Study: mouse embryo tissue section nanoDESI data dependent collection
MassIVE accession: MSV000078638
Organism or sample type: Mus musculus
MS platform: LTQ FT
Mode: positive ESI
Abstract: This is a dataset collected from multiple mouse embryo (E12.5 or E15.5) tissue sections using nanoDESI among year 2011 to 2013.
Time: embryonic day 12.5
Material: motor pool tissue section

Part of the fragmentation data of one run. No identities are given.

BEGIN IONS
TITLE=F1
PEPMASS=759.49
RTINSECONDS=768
476.324 1
478.436 1
552.851 1
553.663 3
573.655 2
574.706 7
575.517 12
576.561 3
698.736 20
699.480 100
700.474 21
715.615 2
END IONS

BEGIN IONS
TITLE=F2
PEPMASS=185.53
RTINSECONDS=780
83.964 2
106.957 2
114.952 1
116.845 4
124.985 42
126.014 42
127.089 4
153.091 3
166.999 100
167.993 44
END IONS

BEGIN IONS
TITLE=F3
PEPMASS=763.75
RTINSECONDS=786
327.228 3
378.364 3
402.196 3
415.257 23
437.432 4
441.205 21
442.433 3
443.258 4
463.661 6
475.023 3
478.358 12
479.408 14
480.335 10
506.514 25
507.314 6
508.393 9
509.793 5
581.533 4
599.073 3
614.149 4
621.411 14
622.562 10
638.548 4
639.619 16
640.659 3
675.766 4
685.590 3
701.460 3
703.512 5
705.624 4
719.524 100
720.665 22
721.576 20
726.604 6
732.722 6
744.494 4
END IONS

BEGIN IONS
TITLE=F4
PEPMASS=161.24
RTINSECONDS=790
55.021 1
60.064 100
60.969 2
72.044 2
82.930 6
85.030 5
89.120 1
100.973 47
102.032 23
102.942 65
116.031 1
END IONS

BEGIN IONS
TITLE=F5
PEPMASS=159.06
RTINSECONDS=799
55.054 3
59.977 69
70.031 2
82.914 7
84.041 4
88.991 100
90.097 8
91.019 12
99.044 1
100.948 88
111.991 2
113.986 19
115.074 6
116.065 5
141.099 8
END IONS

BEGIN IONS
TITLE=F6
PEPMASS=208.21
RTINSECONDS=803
69.011 5
74.070 6
110.072 5
118.912 14
120.134 19
123.012 5
124.060 22
129.159 10
131.947 2
140.056 81
146.965 91
147.923 90
149.051 30
150.167 24
160.965 12
165.896 100
176.133 3
177.008 3
190.139 83
191.228 37
END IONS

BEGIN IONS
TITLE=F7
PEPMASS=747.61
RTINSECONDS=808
383.423 1
386.358 11
463.395 6
464.461 1
481.247 7
563.488 4
605.629 10
622.626 5
623.707 8
649.618 2
655.295 1
687.324 94
688.487 4
703.475 100
704.581 4
714.531 2
715.406 1
END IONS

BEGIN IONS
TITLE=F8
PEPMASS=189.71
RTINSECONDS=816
60.058 7
62.888 1
72.064 4
84.090 4
85.865 2
100.078 3
101.076 6
111.138 2
115.043 4
124.080 2
126.169 3
128.023 1
128.957 6
130.014 26
131.071 3
132.081 3
144.039 81
145.157 4
146.181 5
147.164 3
154.190 2
155.021 1
157.065 3
158.017 1
172.116 100
173.216 6
END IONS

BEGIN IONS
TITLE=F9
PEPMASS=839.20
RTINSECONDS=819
443.273 5
489.434 5
491.342 5
508.432 5
510.436 5
511.385 4
512.292 4
553.396 18
554.499 5
555.427 7
556.281 7
557.403 4
569.495 5
582.527 5
583.529 4
584.406 10
585.429 5
654.602 13
655.725 5
656.746 4
735.652 4
751.613 18
752.564 6
754.652 4
770.421 13
776.414 3
778.514 100
779.562 50
780.580 35
781.807 10
793.705 10
794.497 20
795.421 26
796.613 14
797.346 10
821.407 3
END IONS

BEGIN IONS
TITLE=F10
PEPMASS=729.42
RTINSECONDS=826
523.527 4
524.623 3
545.443 21
546.467 13
669.452 100
670.422 62
671.512 4
685.482 1
END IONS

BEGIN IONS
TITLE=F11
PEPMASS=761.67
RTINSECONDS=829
289.966 3
435.291 6
441.512 7
463.432 6
477.177 4
478.338 3
479.572 8
480.388 4
496.513 7
497.269 3
504.195 7
505.697 6
506.414 12
508.812 4
522.451 4
577.704 9
590.270 4
619.545 6
620.720 5
621.633 21
637.027 4
637.681 6
639.033 7
642.862 3
655.322 3
661.892 3
683.268 8
700.762 26
701.442 99
702.377 27
717.508 46
718.613 15
719.579 100
729.148 12
729.773 3
743.615 4
END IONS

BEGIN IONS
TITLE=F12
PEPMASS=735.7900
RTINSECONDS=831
291.088 9
345.174 9
350.310 8
401.444 9
413.271 8
419.222 16
433.227 8
437.128 9
451.371 33
453.251 13
456.412 9
477.925 41
478.530 44
479.461 50
496.236 13
511.330 10
515.331 18
522.138 11
537.585 13
553.543 21
563.464 9
564.770 11
573.549 11
594.917 14
600.011 16
611.919 11
658.408 11
675.418 65
676.425 58
677.489 18
691.520 66
693.689 40
702.755 46
703.689 100
704.593 16
705.632 11
END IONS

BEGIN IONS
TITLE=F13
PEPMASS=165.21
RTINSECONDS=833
60.088 10
72.075 1
79.085 2
86.049 4
86.948 3
93.061 10
94.041 2
100.088 8
102.032 8
103.103 4
104.098 7
105.125 24
119.968 100
120.852 66
122.079 21
123.051 2
134.076 1
135.165 4
136.041 4
146.974 20
148.067 15
149.137 6
156.800 2
END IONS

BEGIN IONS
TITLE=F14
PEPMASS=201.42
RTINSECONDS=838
63.033 1
82.948 1
108.003 4
114.866 1
117.040 1
125.160 1
125.993 2
127.130 9
129.139 10
132.984 2
140.928 100
141.995 65
143.032 8
159.011 2
160.107 1
169.062 5
183.103 7
184.106 14
185.224 2
END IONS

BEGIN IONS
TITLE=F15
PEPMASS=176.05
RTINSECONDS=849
60.001 37
70.085 5
84.872 2
93.981 1
112.080 9
113.016 1
114.109 4
116.129 39
117.125 9
129.058 6
130.136 31
132.009 40
133.056 3
134.033 13
140.147 2
146.945 6
157.083 63
158.059 100
159.206 17
160.046 4
END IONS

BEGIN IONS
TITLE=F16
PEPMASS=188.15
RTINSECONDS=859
72.060 5
95.975 1
100.090 9
114.123 6
117.034 13
120.100 1
124.057 11
128.161 2
129.065 1
131.078 5
143.186 2
144.150 3
155.043 2
169.118 3
170.187 12
171.192 100
END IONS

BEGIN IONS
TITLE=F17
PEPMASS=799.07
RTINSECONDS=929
615.356 5
616.461 2
737.805 1
738.802 15
739.513 100
740.550 37
755.476 1
END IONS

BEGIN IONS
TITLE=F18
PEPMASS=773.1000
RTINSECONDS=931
588.200 1
589.327 5
590.266 1
711.893 6
712.724 33
713.467 100
714.503 34
728.544 2
729.569 6
730.462 1
END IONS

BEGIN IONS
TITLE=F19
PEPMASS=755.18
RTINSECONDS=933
549.609 3
550.660 1
571.537 24
572.599 7
695.398 100
696.446 25
END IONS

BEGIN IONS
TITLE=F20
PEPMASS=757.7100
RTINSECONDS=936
441.433 1
551.652 4
552.712 2
573.584 17
574.669 7
697.392 100
698.455 31
713.419 1
END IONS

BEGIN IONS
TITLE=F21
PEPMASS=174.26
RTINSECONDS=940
60.073 42
70.004 11
72.092 11
84.955 7
97.121 6
97.936 5
101.043 3
112.151 9
113.038 6
114.090 9
114.990 5
116.099 45
128.870 9
130.055 23
131.111 7
143.154 4
147.000 21
154.151 3
157.196 100
158.087 64
END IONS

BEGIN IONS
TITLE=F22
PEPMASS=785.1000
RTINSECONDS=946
578.624 3
579.597 1
599.691 5
600.575 20
601.570 9
602.701 2
723.717 15
724.522 100
725.493 52
726.521 15
741.495 2
END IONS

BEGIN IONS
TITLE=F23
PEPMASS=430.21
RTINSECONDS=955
156.019 16
235.025 44
240.231 51
253.092 59
254.933 45
257.048 25
265.106 8
268.950 41
271.288 21
297.083 26
298.148 67
319.191 12
361.318 33
371.221 15
387.355 100
411.270 17
415.221 40
END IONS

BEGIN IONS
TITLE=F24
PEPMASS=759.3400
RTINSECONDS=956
478.551 2
479.432 1
503.554 1
504.468 1
553.605 2
573.499 2
574.546 3
575.518 12
576.544 1
698.651 18
699.521 100
700.517 21
715.599 2
727.542 1
END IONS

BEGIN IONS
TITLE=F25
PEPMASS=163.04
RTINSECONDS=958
85.003 12
86.010 1
102.046 21
103.071 100
103.957 4
120.160 3
121.029 5
145.139 1
END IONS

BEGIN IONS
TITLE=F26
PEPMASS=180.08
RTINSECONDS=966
68.950 6
89.107 2
101.059 100
102.057 5
104.982 3
113.066 6
114.152 7
117.846 4
119.146 2
119.973 6
120.923 2
122.155 12
122.920 48
132.903 2
133.934 4
135.985 84
136.980 18
138.142 7
148.196 4
151.082 6
152.197 5
152.996 2
162.190 19
162.953 13
164.192 8
END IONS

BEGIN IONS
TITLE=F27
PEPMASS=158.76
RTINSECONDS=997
70.002 1
72.062 11
84.031 4
89.035 100
91.002 12
114.048 7
115.128 4
141.134 7
END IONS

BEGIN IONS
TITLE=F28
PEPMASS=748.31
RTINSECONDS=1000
386.341 4
387.276 4
463.341 9
464.298 9
465.189 1
479.126 2
481.170 2
491.472 2
497.651 2
506.236 2
547.329 3
559.944 2
565.237 2
605.512 2
606.577 5
607.754 2
618.553 2
623.527 9
624.652 13
642.769 2
649.521 6
650.717 3
659.565 2
661.523 2
670.604 2
687.742 8
688.455 28
703.225 4
704.489 100
705.417 8
708.854 3
711.372 1
712.092 1
715.031 2
715.649 4
716.704 3
END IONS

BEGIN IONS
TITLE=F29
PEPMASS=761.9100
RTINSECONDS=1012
415.352 13
441.398 11
463.298 6
477.337 5
478.483 16
479.554 11
480.441 10
496.232 5
504.535 6
505.507 5
506.388 15
508.488 4
537.567 7
577.463 6
589.817 4
619.595 12
620.777 15
621.730 22
629.622 4
674.788 5
683.533 6
700.595 24
701.468 64
702.531 24
703.546 6
717.420 26
718.477 13
719.457 100
728.619 7
729.539 13
730.154 4
732.466 6
740.426 5
743.819 5
744.787 4
749.366 5
END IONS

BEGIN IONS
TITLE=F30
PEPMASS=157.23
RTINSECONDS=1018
72.103 4
78.942 47
85.082 13
89.075 3
95.128 2
97.114 3
110.095 19
112.053 100
112.978 5
114.074 9
125.114 4
129.048 2
130.153 2
138.043 2
139.093 5
140.034 1
END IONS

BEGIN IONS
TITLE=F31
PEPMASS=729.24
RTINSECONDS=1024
441.311 1
523.612 4
545.452 17
546.581 3
669.456 100
670.478 13
685.557 1
END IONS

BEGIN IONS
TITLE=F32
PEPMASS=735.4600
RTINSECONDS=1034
321.288 18
406.126 22
415.281 25
416.414 21
437.460 24
466.862 22
479.520 37
480.466 33
496.000 32
505.463 36
516.011 41
559.823 22
579.609 22
590.870 19
593.722 18
599.434 27
607.735 21
620.507 19
628.157 25
644.323 36
651.347 20
657.588 32
659.562 26
671.391 20
674.800 34
675.590 74
676.556 34
677.521 84
688.562 42
691.186 38
693.166 61
700.535 21
702.564 100
703.631 77
704.712 43
717.779 34
END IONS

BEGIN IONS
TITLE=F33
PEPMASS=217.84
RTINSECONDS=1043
76.925 3
81.014 11
83.092 2
84.990 69
89.113 11
101.993 9
105.885 2
113.063 1
115.051 6
127.925 6
129.171 15
144.139 21
144.990 2
146.185 35
147.024 5
148.139 2
148.912 7
149.962 41
154.156 2
159.137 41
170.817 5
172.022 3
174.956 3
180.995 3
183.061 1
183.941 3
185.064 10
186.195 6
189.225 7
200.123 100
201.218 49
END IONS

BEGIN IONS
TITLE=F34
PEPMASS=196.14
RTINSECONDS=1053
59.089 1
62.017 8
69.083 6
71.982 18
80.999 8
83.060 3
85.935 3
89.033 3
95.014 4
97.000 5
97.909 2
112.926 20
116.093 6
118.126 61
122.096 8
123.141 9
125.094 24
132.055 2
134.087 7
135.085 8
136.080 17
136.986 9
138.142 5
139.064 9
150.028 3
152.081 20
153.038 5
157.092 1
163.086 11
165.201 20
166.082 2
177.065 10
177.992 7
179.184 100
180.076 3
END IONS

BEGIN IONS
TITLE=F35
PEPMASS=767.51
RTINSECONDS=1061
425.377 1
441.417 2
478.500 3
479.526 2
483.482 1
484.195 1
485.235 2
506.844 3
511.318 1
512.504 3
561.540 3
566.571 1
577.486 2
583.502 7
584.611 5
585.553 2
625.534 31
626.670 8
631.606 1
638.471 5
643.067 2
643.724 3
676.933 1
677.933 1
679.503 1
680.492 1
698.983 2
704.480 1
707.466 100
708.472 37
709.470 20
723.447 60
724.454 18
725.515 14
734.541 2
736.372 1
END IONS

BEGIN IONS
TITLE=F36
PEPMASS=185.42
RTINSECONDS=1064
57.972 2
80.958 2
87.110 2
99.117 3
106.993 11
110.972 3
116.996 10
125.039 42
125.992 52
126.882 8
141.038 2
142.164 3
143.069 1
153.088 12
154.038 2
155.098 2
157.090 2
157.897 1
165.213 2
167.046 100
168.096 60
168.942 3
END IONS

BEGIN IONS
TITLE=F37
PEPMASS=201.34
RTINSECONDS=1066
71.943 7
85.071 5
86.093 9
97.906 2
98.948 3
108.142 14
113.026 5
123.087 20
125.145 4
128.965 78
130.944 1
132.920 8
138.092 2
140.908 100
142.066 64
142.991 50
145.163 3
146.060 2
155.000 2
156.090 5
157.128 30
158.003 5
166.052 1
167.216 2
167.978 4
169.078 15
172.785 6
182.175 3
END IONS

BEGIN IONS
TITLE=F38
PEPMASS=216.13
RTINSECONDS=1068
72.036 3
84.078 83
90.058 2
90.952 1
95.926 3
98.095 1
110.121 2
113.097 1
117.148 1
124.125 2
127.145 96
129.126 43
129.961 2
138.037 13
141.161 100
142.136 7
144.879 1
156.045 3
157.181 5
171.063 3
184.864 2
197.077 3
198.208 54
199.189 16
END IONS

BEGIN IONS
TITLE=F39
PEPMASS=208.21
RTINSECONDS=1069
69.044 28
74.057 11
79.002 7
89.121 3
97.038 4
109.142 10
111.032 5
112.148 9
119.014 9
120.984 3
122.979 15
125.080 13
129.107 14
138.084 12
139.174 16
139.994 54
141.151 5
145.047 3
147.033 60
148.068 86
150.062 47
151.001 21
161.012 13
162.062 15
163.120 56
165.875 38
167.178 8
171.816 4
175.012 37
176.072 30
177.176 66
179.128 13
190.121 90
191.057 100
194.132 6
196.087 6
END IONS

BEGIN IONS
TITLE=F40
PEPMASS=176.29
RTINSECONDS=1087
60.088 50
61.008 4
76.019 3
85.085 1
88.991 2
94.054 1
99.031 1
105.065 5
112.095 7
115.155 8
116.012 48
116.946 22
118.100 6
121.055 5
129.171 2
130.153 40
132.111 58
133.103 3
134.132 32
135.074 6
140.108 1
142.899 6
143.971 2
147.176 15
149.149 11
157.161 68
158.129 100
159.086 28
159.885 6
161.126 8
END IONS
